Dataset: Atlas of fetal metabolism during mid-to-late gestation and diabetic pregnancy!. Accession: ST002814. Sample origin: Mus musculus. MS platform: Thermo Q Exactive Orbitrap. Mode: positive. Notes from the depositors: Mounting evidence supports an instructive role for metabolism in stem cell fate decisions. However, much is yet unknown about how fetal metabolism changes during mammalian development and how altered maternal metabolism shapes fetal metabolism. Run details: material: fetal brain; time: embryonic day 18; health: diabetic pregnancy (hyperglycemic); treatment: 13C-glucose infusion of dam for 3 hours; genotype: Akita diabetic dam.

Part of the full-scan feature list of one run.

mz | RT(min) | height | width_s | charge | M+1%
165.0860 | 3.30 | 4.9e4 | 45 | - | -
223.1074 | 3.30 | 4.2e4 | 38 | - | -
224.0913 | 3.30 | 3.8e4 | 48 | - | -
220.1602 | 3.30 | 3.0e4 | 16 | - | -
180.1017 | 3.30 | 2.2e4 | 102 | - | -
212.0781 | 3.30 | 2.0e4 | 68 | - | -
294.2422 | 3.30 | 1.8e4 | 26 | - | -
261.0282 | 3.30 | 1.7e4 | 42 | - | -
213.1232 | 3.30 | 9.7e3 | 19 | - | -
212.0909 | 3.35 | 1.6e5 | 23 | - | -
178.0530 | 3.35 | 1.1e5 | 48 | - | -
461.2096 | 3.35 | 1.0e5 | 32 | 1 | 21
221.1151 | 3.35 | 5.2e4 | 48 | - | -
220.0737 | 3.35 | 3.3e4 | 51 | - | -
156.9983 | 3.35 | 2.8e4 | 23 | - | -
265.1753 | 3.35 | 2.6e4 | 38 | - | -
74.0606 | 3.35 | 2.4e4 | 128 | - | -
191.1024 | 3.35 | 1.6e4 | 26 | - | -
237.1229 | 3.35 | 1.6e4 | 61 | - | -
241.0929 | 3.35 | 1.6e4 | 19 | - | -
178.0354 | 3.35 | 1.4e4 | 93 | - | -
231.2510 | 3.35 | 1.3e4 | 19 | - | -
136.0755 | 3.35 | 1.3e4 | 29 | - | -
415.2980 | 3.35 | 1.3e4 | 13 | - | -
172.1694 | 3.35 | 1.1e4 | 13 | - | -
184.0965 | 3.41 | 9.1e4 | 58 | - | -
453.1866 | 3.41 | 8.1e4 | 42 | 1 | 22
479.1910 | 3.41 | 5.1e4 | 42 | - | -
257.1123 | 3.41 | 4.4e4 | 45 | - | -
390.2226 | 3.41 | 3.2e4 | 54 | - | -
245.1178 | 3.41 | 2.3e4 | 42 | - | -
220.1353 | 3.41 | 2.1e4 | 51 | - | -
217.0820 | 3.41 | 1.9e4 | 48 | - | -
134.0684 | 3.41 | 1.8e4 | 26 | - | -
253.2632 | 3.41 | 1.7e4 | 29 | - | -
227.1020 | 3.41 | 1.7e4 | 102 | - | -
166.0498 | 3.41 | 1.7e4 | 35 | - | -
480.2304 | 3.41 | 1.3e4 | 16 | - | -
316.1498 | 3.41 | 1.2e4 | 32 | - | -
202.1071 | 3.46 | 2.3e5 | 54 | - | -
228.2318 | 3.46 | 1.8e5 | 51 | 1 | 14
258.0733 | 3.46 | 1.2e5 | 38 | 1 | 11
228.2682 | 3.46 | 5.4e4 | 48 | - | -
261.1204 | 3.46 | 4.3e4 | 124 | - | -
264.0814 | 3.46 | 2.5e4 | 39 | - | -
269.1003 | 3.46 | 2.0e4 | 38 | - | -
262.1926 | 3.46 | 1.9e4 | 41 | - | -
223.0959 | 3.46 | 1.8e4 | 84 | - | -
229.1907 | 3.46 | 1.7e4 | 13 | - | -
277.0945 | 3.46 | 1.2e4 | 26 | - | -
220.2039 | 3.51 | 1.3e5 | 54 | - | -
324.0908 | 3.51 | 6.9e4 | 45 | - | -
251.0770 | 3.51 | 5.3e4 | 26 | - | -
98.0234 | 3.51 | 2.5e4 | 45 | - | -
88.0220 | 3.51 | 2.3e4 | 29 | - | -
346.0727 | 3.51 | 2.1e4 | 35 | - | -
391.9597 | 3.51 | 1.7e4 | 58 | - | -
280.0898 | 3.51 | 1.5e4 | 16 | - | -
129.0658 | 3.51 | 1.2e4 | 35 | - | -
270.1806 | 3.51 | 1.1e4 | 32 | - | -
220.1064 | 3.57 | 1.2e5 | 45 | - | -
220.0999 | 3.57 | 2.5e4 | 32 | - | -
323.0947 | 3.57 | 2.3e4 | 38 | - | -
133.9856 | 3.57 | 1.9e4 | 26 | - | -
434.0378 | 3.57 | 1.9e4 | 80 | - | -
262.1432 | 3.57 | 1.5e4 | 58 | - | -
126.0662 | 3.57 | 1.3e4 | 26 | - | -
151.0864 | 3.57 | 1.2e4 | 29 | - | -
325.1428 | 3.57 | 1.1e4 | 26 | - | -
235.1690 | 3.57 | 1.0e4 | 26 | - | -
246.1139 | 3.62 | 9.2e4 | 45 | - | -
245.0949 | 3.62 | 6.6e4 | 48 | - | -
182.0559 | 3.62 | 6.5e4 | 42 | - | -
220.1319 | 3.62 | 4.2e4 | 51 | - | -
342.2014 | 3.62 | 4.1e4 | 115 | - | -
324.1840 | 3.62 | 3.8e4 | 45 | - | -
242.1123 | 3.62 | 3.4e4 | 38 | - | -
220.1626 | 3.62 | 3.1e4 | 35 | - | -
203.1105 | 3.62 | 2.3e4 | 54 | - | -
220.0955 | 3.62 | 2.1e4 | 35 | - | -
175.1075 | 3.62 | 2.1e4 | 35 | - | -
139.0422 | 3.62 | 2.0e4 | 26 | - | -
231.1431 | 3.62 | 1.8e4 | 83 | - | -
135.0263 | 3.62 | 1.3e4 | 22 | - | -
264.1588 | 3.62 | 1.2e4 | 29 | - | -
134.0442 | 3.62 | 1.1e4 | 22 | - | -
245.1490 | 3.67 | 1.9e5 | 38 | 1 | 11
220.0295 | 3.67 | 1.2e5 | 38 | 1 | 9
220.1287 | 3.67 | 9.5e4 | 48 | - | -
90.0554 | 3.67 | 8.0e4 | 38 | - | -
220.2074 | 3.67 | 5.1e4 | 22 | - | -
271.0917 | 3.67 | 4.4e4 | 38 | - | -
195.0964 | 3.67 | 4.0e4 | 29 | - | -
182.0478 | 3.67 | 4.0e4 | 35 | - | -
214.0684 | 3.67 | 3.4e4 | 45 | - | -
213.0520 | 3.67 | 3.0e4 | 32 | - | -
355.1714 | 3.67 | 2.8e4 | 19 | - | -
427.1542 | 3.67 | 2.2e4 | 32 | - | -
252.1437 | 3.67 | 2.0e4 | 131 | - | -
302.3046 | 3.67 | 1.9e4 | 32 | - | -
346.1602 | 3.67 | 1.6e4 | 51 | - | -
197.1282 | 3.67 | 1.5e4 | 35 | - | -
185.1000 | 3.67 | 9.6e3 | 22 | - | -
192.0863 | 3.73 | 2.2e5 | 42 | 1 | 12
146.0810 | 3.73 | 1.2e5 | 45 | - | -
220.1535 | 3.73 | 8.0e4 | 29 | - | -
114.0542 | 3.73 | 6.0e4 | 38 | - | -
220.2017 | 3.73 | 5.9e4 | 26 | - | -
220.1267 | 3.73 | 5.8e4 | 54 | - | -
186.0758 | 3.73 | 3.5e4 | 38 | - | -
137.0587 | 3.73 | 3.5e4 | 26 | - | -
128.0706 | 3.73 | 2.7e4 | 106 | - | -
176.0702 | 3.73 | 2.1e4 | 22 | - | -
255.1445 | 3.73 | 1.7e4 | 38 | - | -
136.0789 | 3.73 | 1.6e4 | 19 | - | -
124.0393 | 3.73 | 1.4e4 | 19 | - | -
156.0653 | 3.73 | 1.1e4 | 16 | - | -
219.1416 | 3.78 | 1.2e5 | 45 | - | -
333.1761 | 3.78 | 1.0e5 | 16 | - | -
171.0761 | 3.78 | 8.2e4 | 45 | - | -
215.1388 | 3.78 | 8.0e4 | 54 | - | -
220.0842 | 3.78 | 7.9e4 | 38 | - | -
185.0590 | 3.78 | 6.9e4 | 32 | - | -
190.0143 | 3.78 | 6.3e4 | 35 | - | -
200.0916 | 3.78 | 5.8e4 | 45 | - | -
206.0480 | 3.78 | 4.9e4 | 103 | - | -
220.1445 | 3.78 | 4.6e4 | 48 | - | -
401.1013 | 3.78 | 3.9e4 | 25 | - | -
114.0618 | 3.78 | 3.2e4 | 13 | - | -
258.1696 | 3.78 | 2.2e4 | 22 | - | -
136.1035 | 3.78 | 1.7e4 | 16 | - | -
236.1124 | 3.78 | 1.6e4 | 67 | - | -
347.1485 | 3.78 | 1.4e4 | 16 | - | -
300.2890 | 3.78 | 1.4e4 | 35 | - | -
135.0755 | 3.78 | 1.4e4 | 22 | - | -
210.1334 | 3.78 | 1.2e4 | 22 | - | -
212.1251 | 3.83 | 6.5e4 | 22 | - | -
115.0634 | 3.83 | 6.1e4 | 35 | - | -
220.0796 | 3.83 | 6.1e4 | 19 | - | -
114.0993 | 3.83 | 5.7e4 | 19 | - | -
115.0867 | 3.83 | 4.9e4 | 22 | - | -
211.9960 | 3.83 | 4.7e4 | 32 | - | -
136.0481 | 3.83 | 3.4e4 | 29 | - | -
114.0697 | 3.83 | 3.2e4 | 32 | - | -
279.1307 | 3.83 | 2.3e4 | 16 | - | -
234.9820 | 3.83 | 1.7e4 | 61 | - | -
325.1531 | 3.89 | 8.7e4 | 29 | - | -
120.0655 | 3.89 | 5.8e4 | 26 | - | -
253.0924 | 3.89 | 4.6e4 | 38 | - | -
227.1245 | 3.89 | 4.3e4 | 22 | - | -
146.1174 | 3.89 | 4.3e4 | 54 | - | -
134.0721 | 3.89 | 2.6e4 | 45 | - | -
147.0843 | 3.89 | 1.3e4 | 26 | - | -
229.1542 | 3.94 | 2.2e5 | 48 | 1 | 14
114.0553 | 3.94 | 1.1e5 | 38 | - | -
103.0543 | 3.94 | 9.3e4 | 16 | 1 | 15
181.0524 | 3.94 | 8.4e4 | 35 | - | -
276.1952 | 3.94 | 8.1e4 | 281 | - | -
152.0565 | 3.94 | 6.9e4 | 35 | - | -
114.0338 | 3.94 | 6.2e4 | 25 | - | -
355.0923 | 3.94 | 5.6e4 | 25 | - | -
114.0705 | 3.94 | 4.3e4 | 26 | - | -
219.1740 | 3.94 | 3.9e4 | 293 | - | -
174.0757 | 3.94 | 3.3e4 | 54 | - | -
165.1133 | 3.94 | 3.0e4 | 221 | - | -
329.1417 | 3.94 | 2.9e4 | 44 | - | -
410.1729 | 3.94 | 2.6e4 | 19 | - | -
252.0894 | 3.94 | 2.4e4 | 35 | - | -
149.0806 | 3.94 | 2.3e4 | 35 | - | -
169.1333 | 3.94 | 1.8e4 | 90 | - | -
624.2097 | 3.94 | 1.8e4 | 25 | - | -
489.1696 | 3.94 | 1.7e4 | 22 | - | -
173.0919 | 3.94 | 1.4e4 | 84 | - | -
166.1066 | 3.99 | 1.9e5 | 22 | - | -
200.2369 | 3.99 | 1.4e5 | 35 | 1 | 14
212.0629 | 3.99 | 1.4e5 | 16 | - | -
118.0652 | 3.99 | 7.2e4 | 25 | - | -
166.1136 | 3.99 | 6.9e4 | 22 | - | -
333.1104 | 3.99 | 6.2e4 | 25 | 1 | 28
170.0920 | 3.99 | 5.9e4 | 25 | - | -
218.1019 | 3.99 | 5.7e4 | 42 | - | -
188.0375 | 3.99 | 4.6e4 | 35 | - | -
207.1128 | 3.99 | 3.9e4 | 22 | - | -
91.0538 | 3.99 | 3.3e4 | 16 | - | -
126.0219 | 3.99 | 3.2e4 | 38 | - | -
212.0748 | 3.99 | 3.1e4 | 44 | - | -
148.1332 | 3.99 | 3.1e4 | 19 | - | -
326.1451 | 3.99 | 2.9e4 | 41 | - | -
498.1891 | 3.99 | 2.9e4 | 16 | - | -
158.0961 | 3.99 | 2.8e4 | 25 | - | -
423.0832 | 3.99 | 2.8e4 | 32 | - | -
120.0850 | 3.99 | 2.8e4 | 13 | - | -
447.3570 | 3.99 | 2.7e4 | 22 | - | -
316.1358 | 3.99 | 2.7e4 | 35 | - | -
120.0773 | 3.99 | 2.6e4 | 22 | - | -
365.2062 | 3.99 | 2.3e4 | 138 | - | -
198.0884 | 3.99 | 1.9e4 | 13 | - | -
418.1709 | 3.99 | 1.8e4 | 13 | - | -
411.1733 | 3.99 | 1.7e4 | 13 | - | -
171.0992 | 3.99 | 1.7e4 | 22 | - | -
169.0356 | 3.99 | 1.6e4 | 22 | - | -
188.0679 | 4.05 | 2.2e5 | 22 | 1 | 11
167.0833 | 4.05 | 1.9e5 | 22 | - | -
404.2171 | 4.05 | 1.8e5 | 25 | 1 | 32
294.1540 | 4.05 | 1.7e5 | 35 | 1 | 22
149.0596 | 4.05 | 1.4e5 | 25 | - | -
103.0546 | 4.05 | 1.3e5 | 16 | 1 | 10
212.0118 | 4.05 | 1.2e5 | 41 | - | -
413.1228 | 4.05 | 1.0e5 | 47 | 1 | 18
131.0491 | 4.05 | 8.5e4 | 22 | - | -
144.0654 | 4.05 | 8.1e4 | 73 | - | -
190.0861 | 4.05 | 8.0e4 | 22 | - | -
138.0547 | 4.05 | 6.2e4 | 25 | - | -
472.1804 | 4.05 | 4.6e4 | 22 | - | -
382.1996 | 4.05 | 4.5e4 | 47 | - | -
334.1582 | 4.05 | 4.0e4 | 35 | - | -
212.1083 | 4.05 | 4.0e4 | 57 | - | -
357.1648 | 4.05 | 4.0e4 | 29 | - | -
212.0540 | 4.05 | 4.0e4 | 38 | - | -
383.1805 | 4.05 | 4.0e4 | 22 | - | -
205.1181 | 4.05 | 3.9e4 | 35 | - | -
246.1442 | 4.05 | 3.8e4 | 32 | - | -
107.0493 | 4.05 | 3.4e4 | 22 | - | -
548.2955 | 4.05 | 3.2e4 | 25 | - | -
171.1374 | 4.05 | 3.1e4 | 95 | - | -
237.1957 | 4.05 | 3.1e4 | 200 | - | -
346.1310 | 4.05 | 2.9e4 | 13 | - | -
189.1134 | 4.05 | 2.8e4 | 153 | - | -
327.1545 | 4.05 | 2.5e4 | 19 | - | -
401.2468 | 4.05 | 2.3e4 | 128 | - | -
158.1390 | 4.05 | 2.0e4 | 29 | - | -
203.1024 | 4.05 | 2.0e4 | 83 | - | -
180.0324 | 4.05 | 1.9e4 | 22 | - | -
320.0957 | 4.05 | 1.8e4 | 60 | - | -
415.2104 | 4.05 | 1.8e4 | 83 | - | -
257.1684 | 4.05 | 1.7e4 | 102 | - | -
240.1700 | 4.05 | 1.3e4 | 42 | - | -
166.0598 | 4.10 | 1.5e5 | 19 | - | -
212.1284 | 4.10 | 1.5e5 | 41 | - | -
328.1382 | 4.10 | 1.1e5 | 42 | - | -
210.0499 | 4.10 | 8.4e4 | 31 | - | -
300.1740 | 4.10 | 7.0e4 | 35 | - | -
245.0764 | 4.10 | 6.4e4 | 28 | - | -
166.0974 | 4.10 | 6.2e4 | 25 | - | -
478.1454 | 4.10 | 6.0e4 | 35 | 1 | 30
113.0348 | 4.10 | 5.8e4 | 31 | - | -
336.1911 | 4.10 | 5.6e4 | 25 | - | -
114.0803 | 4.10 | 5.2e4 | 35 | - | -
257.1487 | 4.10 | 4.7e4 | 175 | - | -
244.0630 | 4.10 | 4.6e4 | 19 | - | -
152.0374 | 4.10 | 3.6e4 | 32 | - | -
269.1489 | 4.10 | 3.4e4 | 19 | - | -
120.0764 | 4.10 | 2.8e4 | 19 | - | -
288.1548 | 4.10 | 2.7e4 | 41 | - | -
205.0639 | 4.10 | 2.2e4 | 25 | - | -
350.1199 | 4.10 | 2.0e4 | 42 | - | -
164.0741 | 4.10 | 2.0e4 | 29 | - | -
517.2016 | 4.10 | 2.0e4 | 16 | - | -
374.1048 | 4.10 | 1.8e4 | 25 | - | -
394.1880 | 4.10 | 1.8e4 | 51 | - | -
254.1228 | 4.10 | 1.8e4 | 22 | - | -
279.1009 | 4.10 | 1.6e4 | 67 | - | -
171.0528 | 4.10 | 1.5e4 | 48 | - | -
212.0586 | 4.15 | 1.1e5 | 16 | - | -
120.0658 | 4.15 | 8.3e4 | 35 | - | -
184.1175 | 4.15 | 6.3e4 | 31 | - | -
302.1589 | 4.15 | 6.0e4 | 16 | - | -
269.0738 | 4.15 | 4.9e4 | 29 | - | -
227.1385 | 4.15 | 4.6e4 | 41 | - | -
166.0681 | 4.15 | 4.2e4 | 16 | - | -
120.1150 | 4.15 | 3.5e4 | 35 | - | -
267.0581 | 4.15 | 2.7e4 | 32 | - | -
150.0760 | 4.15 | 2.5e4 | 31 | - | -
329.0834 | 4.15 | 2.2e4 | 28 | - | -
406.1322 | 4.15 | 2.1e4 | 16 | - | -
168.1226 | 4.15 | 1.8e4 | 57 | - | -
283.1392 | 4.15 | 1.7e4 | 29 | - | -
301.1387 | 4.15 | 1.7e4 | 38 | - | -
121.0779 | 4.15 | 1.7e4 | 19 | - | -
184.0577 | 4.15 | 1.6e4 | 13 | - | -
95.0607 | 4.15 | 1.5e4 | 38 | - | -
166.0307 | 4.20 | 2.1e5 | 16 | - | -
119.0703 | 4.20 | 9.0e4 | 22 | - | -
212.1788 | 4.20 | 8.6e4 | 22 | - | -
313.1748 | 4.20 | 5.4e4 | 178 | - | -
166.0765 | 4.20 | 5.4e4 | 22 | - | -
258.0805 | 4.20 | 5.0e4 | 22 | - | -
252.1245 | 4.20 | 4.8e4 | 16 | - | -
254.1400 | 4.20 | 4.7e4 | 19 | - | -
212.1364 | 4.20 | 3.5e4 | 64 | - | -
188.0915 | 4.20 | 3.0e4 | 134 | - | -
208.1177 | 4.20 | 2.7e4 | 31 | - | -
159.0624 | 4.20 | 2.6e4 | 12 | - | -
214.0640 | 4.20 | 2.5e4 | 25 | - | -
101.0601 | 4.20 | 2.4e4 | 25 | - | -
480.1612 | 4.20 | 1.7e4 | 19 | - | -
172.1097 | 4.20 | 1.6e4 | 25 | - | -
225.1227 | 4.20 | 1.3e4 | 54 | - | -
250.1041 | 4.26 | 8.1e4 | 19 | - | -
330.0589 | 4.26 | 4.3e4 | 35 | - | -
208.0983 | 4.26 | 4.3e4 | 16 | - | -
247.0918 | 4.26 | 3.0e4 | 32 | - | -
362.1196 | 4.26 | 2.6e4 | 19 | - | -
244.1175 | 4.26 | 2.6e4 | 131 | - | -
352.1229 | 4.26 | 2.6e4 | 41 | - | -
241.1060 | 4.26 | 1.4e4 | 16 | - | -
104.0824 | 4.26 | 1.4e4 | 45 | - | -
137.0641 | 4.31 | 1.9e5 | 12 | - | -
137.0293 | 4.31 | 1.5e5 | 16 | - | -
212.0624 | 4.31 | 1.3e5 | 19 | - | -
158.0810 | 4.31 | 7.0e4 | 70 | - | -
144.0834 | 4.31 | 3.8e4 | 31 | - | -
137.0225 | 4.31 | 3.3e4 | 22 | - | -
129.1024 | 4.31 | 3.0e4 | 19 | - | -
182.1033 | 4.31 | 2.8e4 | 12 | - | -
147.1013 | 4.31 | 2.0e4 | 99 | - | -
227.1135 | 4.31 | 1.7e4 | 25 | - | -
452.3205 | 4.31 | 1.4e4 | 19 | - | -
212.1754 | 4.36 | 1.3e5 | 16 | - | -
307.1505 | 4.36 | 1.0e5 | 38 | - | -
268.1746 | 4.36 | 9.7e4 | 22 | - | -
154.0721 | 4.36 | 7.2e4 | 25 | - | -
148.0964 | 4.36 | 6.9e4 | 38 | - | -
176.0916 | 4.36 | 5.7e4 | 83 | - | -
297.1801 | 4.36 | 4.5e4 | 16 | - | -
299.1261 | 4.36 | 3.3e4 | 13 | - | -
164.0373 | 4.36 | 3.3e4 | 28 | - | -
350.1434 | 4.36 | 3.3e4 | 32 | - | -
293.1699 | 4.36 | 3.0e4 | 19 | - | -
200.0540 | 4.36 | 2.8e4 | 28 | - | -
298.1849 | 4.36 | 2.2e4 | 22 | - | -
438.1956 | 4.36 | 1.9e4 | 16 | - | -
226.1069 | 4.36 | 1.9e4 | 73 | - | -
175.1075 | 4.36 | 1.7e4 | 32 | - | -
224.1277 | 4.36 | 1.4e4 | 48 | - | -
167.0370 | 4.36 | 1.3e4 | 19 | - | -
262.1643 | 4.41 | 2.3e5 | 38 | 1 | 15
76.0762 | 4.41 | 2.1e5 | 13 | - | -
137.0271 | 4.41 | 1.9e5 | 19 | - | -
137.0624 | 4.41 | 1.6e5 | 16 | - | -
137.0399 | 4.41 | 1.2e5 | 25 | - | -
137.0043 | 4.41 | 1.1e5 | 22 | - | -
132.0915 | 4.41 | 1.1e5 | 38 | - | -
164.0820 | 4.41 | 8.4e4 | 19 | - | -
200.1754 | 4.41 | 7.9e4 | 22 | - | -
268.2556 | 4.41 | 5.0e4 | 28 | - | -
217.0678 | 4.41 | 4.9e4 | 35 | - | -
210.0787 | 4.41 | 4.3e4 | 38 | - | -
144.1474 | 4.41 | 4.1e4 | 28 | - | -
137.0362 | 4.41 | 4.0e4 | 19 | - | -
137.0528 | 4.41 | 4.0e4 | 22 | - | -
144.1207 | 4.41 | 3.9e4 | 32 | - | -
601.3321 | 4.41 | 3.4e4 | 50 | - | -
119.0353 | 4.41 | 3.4e4 | 19 | - | -
268.1521 | 4.41 | 3.3e4 | 19 | - | -
268.1247 | 4.41 | 3.2e4 | 19 | - | -
364.1352 | 4.41 | 2.7e4 | 22 | - | -
137.0683 | 4.41 | 2.6e4 | 28 | - | -
100.1124 | 4.41 | 2.4e4 | 178 | - | -
271.1394 | 4.41 | 2.2e4 | 25 | - | -
212.1176 | 4.41 | 2.2e4 | 19 | - | -
505.2198 | 4.41 | 1.9e4 | 63 | - | -
362.0848 | 4.41 | 1.7e4 | 25 | - | -
132.0950 | 4.47 | 1.6e5 | 41 | - | -
273.0835 | 4.47 | 1.4e5 | 25 | 1 | 13
193.0945 | 4.47 | 1.1e5 | 82 | - | -
137.0412 | 4.47 | 8.4e4 | 22 | - | -
269.1366 | 4.47 | 8.2e4 | 31 | - | -
233.1126 | 4.47 | 4.2e4 | 41 | - | -
311.0391 | 4.47 | 4.1e4 | 28 | - | -
275.1593 | 4.47 | 3.8e4 | 25 | - | -
413.3724 | 4.47 | 2.7e4 | 31 | - | -
212.0779 | 4.47 | 2.6e4 | 44 | - | -
176.9995 | 4.47 | 2.4e4 | 22 | - | -
326.1803 | 4.47 | 2.4e4 | 22 | - | -
243.1697 | 4.47 | 2.3e4 | 29 | - | -
337.1960 | 4.47 | 1.7e4 | 19 | - | -
132.0804 | 4.52 | 1.9e5 | 13 | - | -
345.1296 | 4.52 | 1.9e5 | 22 | 1 | 17
231.0735 | 4.52 | 1.9e5 | 28 | - | -
133.1075 | 4.52 | 1.3e5 | 41 | - | -
132.1099 | 4.52 | 9.2e4 | 41 | - | -
267.1332 | 4.52 | 7.8e4 | 34 | - | -
173.1282 | 4.52 | 6.8e4 | 38 | - | -
268.1894 | 4.52 | 4.3e4 | 25 | - | -
168.0764 | 4.52 | 3.9e4 | 28 | - | -
268.0937 | 4.52 | 3.8e4 | 28 | - | -
197.1128 | 4.52 | 3.3e4 | 16 | - | -
174.0547 | 4.52 | 2.9e4 | 19 | - | -
137.0342 | 4.52 | 2.6e4 | 28 | - | -
231.1075 | 4.52 | 2.4e4 | 29 | - | -
117.1387 | 4.52 | 2.2e4 | 22 | - | -
224.1138 | 4.52 | 2.2e4 | 35 | - | -
446.0691 | 4.52 | 1.6e4 | 57 | - | -
342.1686 | 4.52 | 1.4e4 | 19 | - | -
192.0651 | 4.57 | 1.7e5 | 25 | 1 | 15
204.1327 | 4.57 | 1.5e5 | 35 | - | -
204.1306 | 4.57 | 1.3e5 | 28 | - | -
197.0778 | 4.57 | 7.9e4 | 22 | - | -
136.0755 | 4.57 | 7.2e4 | 28 | - | -
